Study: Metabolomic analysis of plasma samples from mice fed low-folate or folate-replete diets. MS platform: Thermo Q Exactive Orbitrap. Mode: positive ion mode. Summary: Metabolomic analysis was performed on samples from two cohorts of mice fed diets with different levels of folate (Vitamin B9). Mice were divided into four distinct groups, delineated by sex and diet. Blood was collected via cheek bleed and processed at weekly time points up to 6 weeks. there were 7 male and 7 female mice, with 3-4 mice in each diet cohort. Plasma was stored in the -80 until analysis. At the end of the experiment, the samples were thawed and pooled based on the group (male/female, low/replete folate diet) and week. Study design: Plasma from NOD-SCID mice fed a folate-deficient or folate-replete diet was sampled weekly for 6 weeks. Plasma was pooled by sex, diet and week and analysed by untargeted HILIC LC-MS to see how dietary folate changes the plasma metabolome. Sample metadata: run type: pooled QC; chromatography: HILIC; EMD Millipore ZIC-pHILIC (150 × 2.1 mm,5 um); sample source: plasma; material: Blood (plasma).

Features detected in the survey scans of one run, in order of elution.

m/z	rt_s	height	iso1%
274.201	343	1.3e5	-
828.549	343	9.7e4	-
192.066	344	7.7e5	-
133.099	344	3.5e5	-
416.260	344	1.2e5	-
139.114	344	1.2e5	-
295.158	344	1.1e5	-
324.110	344	9.7e4	-
85.028	345	6.7e5	-
173.129	345	3.4e5	-
217.068	345	2.9e5	-
116.107	345	2.5e5	-
91.107	345	2.2e5	-
301.171	345	1.5e5	-
168.102	345	1.5e5	-
138.116	346	7.1e5	-
98.071	346	4.9e5	-
176.066	346	3.8e5	-
129.066	346	3.1e5	-
874.453	346	1.9e5	111
132.109	346	1.5e5	-
732.552	346	1.3e5	-
84.396	346	1.2e5	-
871.445	347	1.0e6	135
204.111	347	8.2e5	-
676.207	347	2.4e5	-
115.123	347	2.1e5	-
259.103	347	1.5e5	-
175.090	347	1.4e5	-
92.045	347	1.3e5	-
84.508	347	1.1e5	-
421.200	347	1.0e5	-
394.189	347	1.0e5	-
835.743	349	6.2e5	15
829.418	349	3.6e5	-
92.008	349	1.8e5	-
164.071	349	1.7e5	-
840.731	349	1.3e5	112
336.193	349	9.8e4	-
829.085	350	7.6e5	-
370.233	350	3.0e5	-
229.118	350	2.2e5	-
284.124	350	1.2e5	-
353.207	350	1.1e5	-
173.117	350	1.1e5	-
336.180	350	1.1e5	-
303.071	351	2.3e5	-
187.058	351	1.9e5	-
172.097	351	1.6e5	-
212.013	351	1.5e5	-
210.079	351	1.5e5	-
127.039	351	1.4e5	-
137.096	351	1.1e5	-
173.173	351	1.0e5	-
835.074	352	7.4e5	55
204.044	352	5.9e5	-
221.092	352	2.7e5	-
190.107	352	2.1e5	-
100.112	352	2.1e5	-
843.069	352	1.5e5	-
251.047	352	1.2e5	-
204.146	352	1.1e5	-
204.142	353	2.6e5	-
204.154	353	2.5e5	-
842.401	353	1.2e5	-
226.118	353	1.1e5	-
325.053	353	9.7e4	-
204.201	354	8.2e5	-
191.128	354	1.3e5	-
77.073	354	1.1e5	-
205.121	356	7.3e5	-
212.084	356	3.7e5	-
134.118	356	1.6e5	-
621.062	356	1.6e5	-
186.160	356	1.2e5	-
208.191	356	1.1e5	-
366.210	356	1.0e5	-
141.091	356	9.8e4	-
124.039	356	9.7e4	-
130.086	357	1.0e6	-
172.170	357	8.8e5	-
186.112	357	4.9e5	-
160.133	357	3.5e5	-
100.112	357	2.8e5	-
228.098	357	2.0e5	-
267.957	357	1.4e5	-
115.087	357	1.2e5	-
112.051	358	9.3e5	-
114.091	358	7.7e5	-
621.313	358	2.0e5	-
834.426	359	6.5e5	-
167.081	359	3.3e5	-
121.028	359	3.1e5	-
102.091	359	2.6e5	-
250.074	359	1.9e5	-
677.211	359	1.7e5	-
92.008	359	1.6e5	-
319.054	359	1.5e5	-
204.047	360	7.9e5	-
212.105	360	4.8e5	-
204.108	360	3.2e5	-
236.916	360	2.0e5	-
136.064	360	1.5e5	-
269.124	360	1.4e5	-
833.079	360	1.1e5	-
84.508	360	9.9e4	-
116.071	361	8.7e5	-
365.207	361	4.0e5	-
212.014	361	2.3e5	-
137.027	361	2.0e5	-
204.157	361	1.9e5	-
127.073	361	1.8e5	-
154.044	361	1.4e5	-
146.053	361	1.2e5	-
331.002	361	9.8e4	-
168.090	363	6.7e5	-
84.044	363	4.4e5	-
400.244	363	2.9e5	-
204.089	363	1.8e5	-
371.315	363	1.1e5	-
86.951	363	1.1e5	-
383.217	364	6.4e5	30
106.086	364	4.0e5	-
184.064	364	3.9e5	-
212.175	364	2.5e5	-
80.049	364	2.4e5	-
524.371	364	2.4e5	-
369.351	364	2.0e5	-
165.088	364	1.7e5	-
430.156	364	1.5e5	-
199.169	364	1.4e5	-
92.045	364	1.4e5	-
137.003	364	1.3e5	-
202.180	365	8.9e5	-
118.120	365	8.7e5	-
874.118	365	2.9e5	-
133.099	365	2.7e5	-
86.117	365	1.7e5	-
137.088	365	1.7e5	-
833.587	365	1.7e5	-
87.093	365	1.3e5	-
87.398	365	1.2e5	-
163.076	365	1.0e5	-
872.114	366	9.6e5	-
137.040	366	3.9e5	-
496.340	366	2.6e5	-
132.109	366	1.7e5	-
184.058	366	1.2e5	-
180.102	366	1.2e5	-
193.155	367	7.4e5	-
138.116	367	6.2e5	-
747.270	367	6.2e5	-
177.088	367	5.6e5	-
132.097	367	3.9e5	-
132.106	367	3.2e5	-
132.062	367	2.7e5	-
137.004	367	2.3e5	-
874.452	367	1.8e5	80
109.076	367	1.5e5	-
139.076	367	1.1e5	-
115.075	367	1.0e5	-
199.181	368	7.9e5	-
332.096	368	6.2e5	-
872.448	368	6.1e5	-
118.095	368	3.7e5	-
156.077	368	3.4e5	-
537.169	368	3.0e5	-
110.071	368	2.7e5	-
873.784	368	2.6e5	53
288.191	368	2.1e5	-
840.734	368	1.9e5	-
210.079	368	1.5e5	-
206.140	368	1.5e5	-
138.043	370	1.0e6	-
118.100	370	4.0e5	-
118.071	370	3.9e5	-
834.760	370	3.2e5	-
84.284	370	2.8e5	-
621.564	370	2.5e5	-
428.204	370	2.2e5	-
734.568	370	2.0e5	-
86.118	370	1.9e5	-
174.112	370	1.8e5	-
74.087	370	1.8e5	-
178.107	370	1.8e5	-
270.085	370	1.6e5	-
203.184	370	1.5e5	-
84.396	370	1.4e5	-
84.283	370	1.3e5	-
237.048	370	1.2e5	-
131.053	370	1.1e5	-
208.191	370	1.1e5	-
159.028	371	5.5e5	-
134.106	371	4.2e5	-
502.158	371	4.1e5	-
125.090	371	3.8e5	-
132.142	371	3.0e5	-
91.107	371	3.0e5	-
400.182	371	2.6e5	-
575.124	371	2.5e5	-
